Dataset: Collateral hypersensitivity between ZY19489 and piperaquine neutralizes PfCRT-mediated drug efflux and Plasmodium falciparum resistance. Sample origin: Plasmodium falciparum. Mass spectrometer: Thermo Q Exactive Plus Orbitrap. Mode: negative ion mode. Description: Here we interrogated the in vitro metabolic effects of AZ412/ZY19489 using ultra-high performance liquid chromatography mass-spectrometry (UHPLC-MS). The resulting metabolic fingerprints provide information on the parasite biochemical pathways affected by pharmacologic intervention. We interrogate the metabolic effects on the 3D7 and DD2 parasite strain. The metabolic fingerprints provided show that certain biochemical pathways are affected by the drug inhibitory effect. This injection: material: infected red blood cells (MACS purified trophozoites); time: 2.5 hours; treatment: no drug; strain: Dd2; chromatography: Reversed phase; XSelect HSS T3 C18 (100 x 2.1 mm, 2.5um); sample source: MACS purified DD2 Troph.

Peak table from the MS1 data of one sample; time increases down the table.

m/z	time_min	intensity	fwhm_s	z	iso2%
173.022	8.22	7.3e4	66	-	-
119.035	8.23	2.3e5	6	-	-
246.978	8.23	8.3e4	7	-	-
211.001	8.24	3.3e5	8	-	-
121.011	8.24	1.7e5	55	-	-
101.005	8.24	1.7e5	80	-	-
174.046	8.24	1.1e5	76	-	-
110.985	8.26	1.8e5	8	-	-
194.095	8.27	7.7e4	42	-	-
249.055	8.28	1.8e5	6	-	-
178.973	8.29	1.0e5	33	-	-
229.012	8.30	2.7e5	23	-	-
161.026	8.30	7.5e4	32	-	-
325.116	8.34	7.8e4	9	-	-
247.094	8.35	3.2e5	6	1	-
119.035	8.41	2.0e5	12	-	-
199.018	8.43	8.9e4	72	-	-
133.051	8.49	1.2e5	8	-	-
175.042	8.50	4.9e5	74	-	-
175.098	8.50	1.4e5	84	-	-
217.083	8.50	9.1e4	6	-	-
161.026	8.50	7.2e4	3	-	-
198.022	8.53	9.2e4	71	-	-
158.082	8.56	1.3e5	106	-	-
119.035	8.62	2.1e5	3	-	-
160.061	8.62	8.1e4	8	-	-
360.124	8.63	7.7e4	8	-	-
613.161	8.64	2.3e5	6	1	-
635.143	8.64	7.2e4	7	-	-
328.059	8.65	3.5e5	9	-	-
404.054	8.65	1.2e5	8	-	-
171.006	8.74	9.5e4	12	-	-
135.045	8.75	4.1e5	105	-	-
171.103	8.75	4.0e5	379	-	-
150.056	8.75	6.9e4	87	-	-
150.023	8.81	1.1e5	69	-	-
259.022	8.85	7.8e4	18	-	-
196.026	8.86	1.2e5	71	-	-
223.020	8.87	1.4e5	66	-	-
119.035	8.89	1.7e5	11	-	-
141.092	8.99	4.4e5	329	-	-
127.001	8.99	3.0e5	67	-	-
151.020	8.99	1.4e5	69	-	-
99.045	8.99	1.2e5	84	-	-
219.087	9.00	2.9e5	88	-	-
197.022	9.00	1.2e5	72	-	-
159.066	9.01	1.3e5	93	-	-
130.051	9.07	9.1e4	8	-	-
184.002	9.11	2.5e5	15	-	-
104.021	9.11	8.4e4	36	-	-
105.017	9.12	1.6e5	52	-	-
142.020	9.12	1.5e5	89	-	-
177.021	9.12	1.0e5	70	-	-
280.177	9.12	9.4e4	146	-	-
161.026	9.13	7.4e4	26	-	-
306.193	9.15	7.3e4	335	-	-
143.991	9.29	2.8e5	9	-	-
124.984	9.30	5.7e5	7	-	-
243.899	9.30	1.4e5	10	-	-
225.927	9.30	7.7e4	6	-	-
161.914	9.31	7.4e4	9	-	-
88.048	9.38	1.5e5	100	-	-
155.011	9.41	1.1e5	14	-	-
157.123	9.46	1.4e5	336	-	-
171.139	9.46	9.5e4	353	-	-
175.042	9.47	3.2e5	23	1	-
133.031	9.47	9.0e4	10	-	-
197.023	9.47	8.9e4	24	-	-
143.108	9.47	8.8e4	105	-	-
104.021	9.47	8.7e4	10	-	-
196.026	9.47	8.5e4	15	-	-
260.187	9.47	7.8e4	371	-	-
135.027	9.47	7.5e4	10	-	-
100.040	9.48	2.7e5	68	-	-
105.017	9.48	1.8e5	10	-	-
85.029	9.48	1.3e5	49	-	-
140.108	9.48	1.0e5	150	-	-
151.020	9.48	9.6e4	10	-	-
249.055	9.49	7.9e4	8	-	-
174.046	9.49	7.8e4	33	-	-
150.023	9.49	7.7e4	10	-	-
217.003	9.51	4.2e5	119	-	-
322.045	9.51	3.8e5	13	-	-
110.976	9.51	7.1e4	8	-	-
204.124	9.51	7.1e4	33	-	-
169.012	9.68	7.7e4	10	-	-
259.023	9.70	1.2e5	17	-	-
159.103	9.73	6.8e5	5	-	-
662.604	9.92	6.5e5	7	1	-
218.140	9.92	5.7e5	6	-	-
540.054	9.92	5.2e5	8	1	4
214.182	9.92	4.1e5	23	-	-
993.658	9.92	2.8e5	6	2	-
692.114	9.92	1.1e5	8	1	-
694.129	9.93	3.2e5	8	1	6
744.106	9.93	1.2e5	12	1	-
214.181	10.02	5.0e5	6	-	-
175.042	10.06	2.6e5	21	-	-
308.208	10.06	1.2e5	122	-	-
218.140	10.09	5.6e5	11	-	-
217.003	10.09	4.2e5	15	-	-
168.991	10.17	1.2e5	18	-	-
214.182	10.20	5.7e5	13	-	-
218.140	10.20	5.6e5	6	-	-
175.042	10.22	2.6e5	11	-	-
175.042	10.30	2.9e5	5	1	-
214.182	10.33	6.4e5	5	-	-
175.042	10.39	2.7e5	3	-	-
218.140	10.45	6.4e5	18	-	-
145.051	10.47	1.7e5	8	1	-
217.003	10.52	4.8e5	18	-	-
175.042	10.55	2.9e5	7	-	-
157.087	10.64	5.5e5	25	-	-
160.936	10.64	1.4e5	162	-	-
306.050	10.71	9.9e4	9	1	-
245.115	10.71	7.8e4	13	-	-
217.003	10.83	5.3e5	21	-	-
133.051	10.90	8.0e4	29	-	-
218.140	10.96	6.0e5	11	-	-
326.234	10.96	1.2e5	373	-	-
219.088	11.13	1.8e5	5	-	-
218.104	11.13	8.9e4	60	-	-
313.081	11.13	8.7e4	9	-	-
157.087	11.14	5.5e5	8	-	-
157.087	11.25	6.0e5	9	-	-
147.066	11.25	2.0e5	7	1	-
218.140	11.28	6.5e5	11	-	-
218.104	11.32	9.2e4	8	1	-
259.130	11.42	9.8e4	7	-	-
710.099	11.45	6.9e4	5	1	-
369.022	11.46	2.4e5	7	1	-
695.088	11.46	1.4e5	5	1	-
116.035	11.54	2.1e5	26	-	-
337.045	11.54	7.3e4	6	-	-
157.087	11.57	6.2e5	25	-	-
173.082	11.62	5.5e5	16	-	-
173.082	11.68	5.4e5	3	-	-
172.098	11.69	5.3e5	30	-	-
171.067	11.69	4.1e5	10	1	-
195.033	11.70	4.8e5	7	1	5
174.899	11.79	1.1e5	5	-	-
172.901	11.80	1.0e5	5	-	-
172.098	11.81	6.5e5	9	-	-
339.040	11.81	3.6e5	7	1	4
152.019	11.81	3.2e5	135	-	-
155.011	11.81	1.0e5	51	-	-
635.124	11.81	8.7e4	5	1	-
237.092	11.81	7.4e4	6	-	-
205.072	11.82	8.4e4	5	-	-
153.016	11.85	4.3e5	134	-	-
127.001	11.85	1.8e5	205	-	-
321.050	11.85	7.2e4	6	-	-
177.077	11.87	2.9e5	64	1	-
423.153	11.87	7.5e4	7	1	-
173.082	11.93	5.1e5	15	-	-
205.072	11.93	9.1e4	12	-	-
259.023	11.98	1.7e5	13	-	-
173.082	12.01	6.4e5	5	-	-
382.174	12.01	1.2e5	7	1	-
540.207	12.02	1.0e5	7	1	-
116.035	12.03	2.9e5	29	-	-
248.033	12.03	2.3e5	6	1	-
154.015	12.03	7.5e4	44	-	-
232.119	12.10	4.8e5	73	-	-
218.104	12.11	2.4e5	10	1	-
219.088	12.13	5.1e5	75	1	-
209.059	12.13	1.3e5	37	1	36
157.087	12.14	6.3e5	36	-	-
122.025	12.14	9.2e4	6	-	-
262.130	12.14	7.0e4	33	-	-
344.245	12.15	1.2e5	374	1	-
210.150	12.16	2.9e5	11	1	-
483.185	12.17	6.4e5	7	1	3
344.281	12.21	9.1e4	8	1	-
223.020	12.22	1.2e5	199	-	-
199.023	12.23	1.5e5	6	-	-
174.085	12.25	7.2e4	41	-	-
202.988	12.28	2.9e5	28	-	-
332.147	12.28	1.7e5	7	1	-
299.006	12.28	1.3e5	25	-	-
201.026	12.29	7.1e4	24	-	-
141.056	12.30	5.0e5	13	-	-
155.035	12.35	3.1e5	6	1	-
111.045	12.35	1.3e5	6	-	-
157.087	12.37	6.3e5	8	-	-
232.119	12.38	5.5e5	113	1	-
205.072	12.38	1.0e5	73	-	-
488.237	12.40	1.5e5	7	1	-
179.015	12.40	7.3e4	8	-	-
151.040	12.41	9.6e4	6	-	-
246.135	12.42	9.6e4	132	-	-
245.035	12.50	1.5e5	48	1	-
394.124	12.54	1.3e5	7	1	-
219.143	12.63	1.2e5	263	-	-
207.049	12.63	9.8e4	29	-	-
183.028	12.63	9.1e4	29	-	-
179.015	12.63	8.3e4	27	-	-
157.087	12.64	6.7e5	15	-	-
354.129	12.67	1.3e5	7	1	-
152.072	12.69	1.3e5	7	-	-
